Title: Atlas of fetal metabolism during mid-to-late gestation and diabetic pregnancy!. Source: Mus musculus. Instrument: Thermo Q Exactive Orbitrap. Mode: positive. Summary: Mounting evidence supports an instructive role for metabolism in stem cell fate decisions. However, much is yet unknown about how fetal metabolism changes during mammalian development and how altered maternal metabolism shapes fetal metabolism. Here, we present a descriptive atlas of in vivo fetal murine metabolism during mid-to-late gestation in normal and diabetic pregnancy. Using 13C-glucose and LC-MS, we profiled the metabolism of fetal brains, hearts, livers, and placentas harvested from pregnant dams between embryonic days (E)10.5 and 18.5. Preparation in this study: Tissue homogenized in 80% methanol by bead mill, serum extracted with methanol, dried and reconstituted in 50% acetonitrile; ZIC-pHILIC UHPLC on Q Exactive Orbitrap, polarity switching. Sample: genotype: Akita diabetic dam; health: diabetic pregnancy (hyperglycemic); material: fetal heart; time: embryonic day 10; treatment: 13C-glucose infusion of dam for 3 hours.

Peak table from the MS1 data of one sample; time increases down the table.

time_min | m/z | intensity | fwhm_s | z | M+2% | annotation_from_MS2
6.76 | 205.0690 | 1.4e6 | 16 | 1 | 6 |
6.76 | 284.1346 | 7.5e5 | 42 | 1 | 11 |
6.76 | 203.0532 | 4.2e5 | 30 | - | - |
6.81 | 158.1545 | 2.0e6 | 26 | 1 | - |
6.81 | 168.0773 | 1.8e6 | 16 | 1 | - |
6.81 | 247.0584 | 7.5e5 | 26 | 1 | - |
6.81 | 200.1135 | 7.1e5 | 19 | 1 | 6 |
6.81 | 199.0373 | 6.0e5 | 20 | 1 | - |
6.81 | 189.1071 | 4.9e5 | 19 | - | - |
6.87 | 183.0870 | 2.5e6 | 22 | 1 | 7 | C6H14O6 [M+H]+
6.87 | 349.1184 | 5.3e5 | 26 | 1 | - |
6.92 | 159.0518 | 5.9e5 | 16 | - | - |
6.97 | 713.0688 | 1.9e6 | 16 | 1 | 77 |
6.97 | 711.0718 | 1.5e6 | 16 | 1 | - |
6.97 | 717.0628 | 8.3e5 | 16 | 1 | 44 |
6.97 | 228.1084 | 7.8e5 | 19 | 1 | 11 |
6.97 | 282.1191 | 7.7e5 | 22 | 1 | 16 |
6.97 | 709.0747 | 7.6e5 | 16 | 1 | - |
6.97 | 210.0980 | 4.4e5 | 19 | 1 | - |
6.97 | 223.0930 | 4.0e5 | 22 | 1 | 14 |
7.02 | 212.0957 | 2.5e7 | 42 | 1 | 5 | C7H18NO4S+
7.02 | 120.0661 | 2.5e7 | 13 | 1 | 1 |
7.02 | 198.0979 | 9.5e6 | 16 | 1 | 13 |
7.02 | 204.1180 | 2.6e6 | 13 | 1 | - |
7.02 | 102.0557 | 1.5e6 | 13 | 1 | - |
7.02 | 180.0873 | 1.3e6 | 22 | 1 | 13 |
7.02 | 104.0713 | 1.2e6 | 16 | - | - |
7.02 | 142.0480 | 1.2e6 | 13 | - | - |
7.02 | 201.1080 | 1.0e6 | 13 | 1 | 25 |
7.02 | 252.1086 | 7.1e5 | 16 | - | - |
7.02 | 290.1353 | 7.0e5 | 19 | 1 | - |
7.02 | 74.0610 | 5.2e5 | 13 | - | - |
7.02 | 302.0717 | 4.9e5 | 16 | 1 | 14 |
7.02 | 239.1396 | 3.6e5 | 69 | - | - | C12H19N2O3+
7.02 | 186.1074 | 3.5e5 | 13 | - | - |
7.02 | 164.0299 | 3.3e5 | 13 | - | - |
7.08 | 203.0532 | 2.3e6 | 16 | 1 | 13 |
7.08 | 362.0845 | 1.5e6 | 19 | 1 | - |
7.08 | 209.0735 | 5.7e5 | 19 | - | - |
7.08 | 263.0742 | 4.5e5 | 16 | - | - |
7.08 | 440.0621 | 4.5e5 | 13 | - | - |
7.08 | 219.0482 | 3.8e5 | 13 | - | - |
7.08 | 361.0882 | 3.4e5 | 19 | - | - |
7.13 | 336.0880 | 1.1e6 | 22 | 1 | - |
7.13 | 234.0777 | 9.2e5 | 16 | 1 | 8 |
7.13 | 106.0870 | 6.7e5 | 19 | - | - |
7.13 | 258.0994 | 6.3e5 | 23 | - | - |
7.19 | 258.1106 | 9.3e7 | 23 | 1 | 1 | C8H21NO6P+
7.19 | 90.0558 | 4.5e6 | 9 | - | - |
7.19 | 280.0926 | 2.1e6 | 13 | 1 | - |
7.19 | 383.0874 | 9.2e5 | 23 | 1 | - |
7.19 | 282.2797 | 7.0e5 | 16 | 1 | - |
7.19 | 192.1601 | 6.0e5 | 13 | - | - |
7.19 | 280.2642 | 4.1e5 | 19 | 1 | - |
7.19 | 504.3247 | 3.0e5 | 19 | - | - |
7.23 | 132.0667 | 5.7e6 | 16 | 1 | - |
7.23 | 258.0655 | 3.9e5 | 16 | - | - |
7.23 | 258.1570 | 3.2e5 | 23 | 1 | - |
7.29 | 132.0712 | 9.0e5 | 19 | - | - |
7.29 | 309.1298 | 5.6e5 | 29 | 1 | 28 |
7.34 | 132.0771 | 1.4e8 | 22 | 1 | - | C4H10N3O2+
7.34 | 90.0558 | 1.5e7 | 22 | 1 | 6 |
7.34 | 133.0805 | 6.7e6 | 22 | 1 | - |
7.34 | 93.0658 | 3.4e6 | 22 | - | - |
7.34 | 133.0742 | 1.6e6 | 22 | 1 | - |
7.34 | 143.0488 | 8.5e5 | 10 | - | - |
7.34 | 148.0043 | 4.3e5 | 47 | - | - |
7.34 | 79.0221 | 3.9e5 | 125 | - | - |
7.40 | 215.0701 | 1.9e6 | 22 | 1 | 6 |
7.40 | 132.0610 | 1.1e6 | 26 | - | - |
7.40 | 132.0718 | 1.0e6 | 19 | - | - |
7.40 | 132.0936 | 8.1e5 | 22 | - | - |
7.40 | 132.0375 | 7.8e5 | 16 | - | - |
7.40 | 465.0999 | 4.2e5 | 16 | - | - |
7.40 | 218.0802 | 3.9e5 | 19 | - | - |
7.40 | 132.0839 | 3.4e5 | 22 | - | - |
7.45 | 132.0945 | 6.5e5 | 26 | - | - |
7.45 | 132.1181 | 6.3e5 | 19 | 1 | - |
7.45 | 132.0813 | 5.6e5 | 22 | - | - |
7.45 | 132.0973 | 4.3e5 | 25 | - | - |
7.50 | 126.0225 | 2.8e7 | 25 | 1 | 4 |
7.50 | 251.0371 | 3.3e6 | 22 | 1 | 8 | C4H15N2O6S2+
7.50 | 143.0490 | 2.5e6 | 22 | 1 | 4 |
7.50 | 91.0591 | 1.5e6 | 19 | - | - |
7.50 | 108.0120 | 1.0e6 | 16 | - | - |
7.50 | 376.0520 | 4.1e5 | 22 | - | - |
7.56 | 235.0422 | 1.2e6 | 22 | 1 | 9 |
7.56 | 610.0871 | 3.3e5 | 22 | 1 | 23 |
7.56 | 147.0301 | 3.2e5 | 22 | 1 | 10 |
7.61 | 147.0768 | 7.5e7 | 16 | 1 | 8 | C5H10N2O3 [M+H]+
7.61 | 110.0277 | 9.0e6 | 25 | 1 | 3 |
7.61 | 130.0504 | 8.8e6 | 25 | 1 | 10 |
7.61 | 348.0710 | 4.1e6 | 22 | 1 | 4 | C10H15N5O7P+
7.61 | 133.0611 | 2.4e6 | 12 | - | - |
7.61 | 131.0537 | 1.2e6 | 16 | - | - |
7.61 | 485.0722 | 4.1e5 | 25 | 1 | 18 |
7.61 | 278.1253 | 3.0e5 | 25 | 1 | - |
7.66 | 664.1179 | 2.0e6 | 22 | 1 | 9 |
7.66 | 150.0868 | 1.2e6 | 25 | - | - |
7.66 | 147.0955 | 6.5e5 | 25 | 1 | 8 |
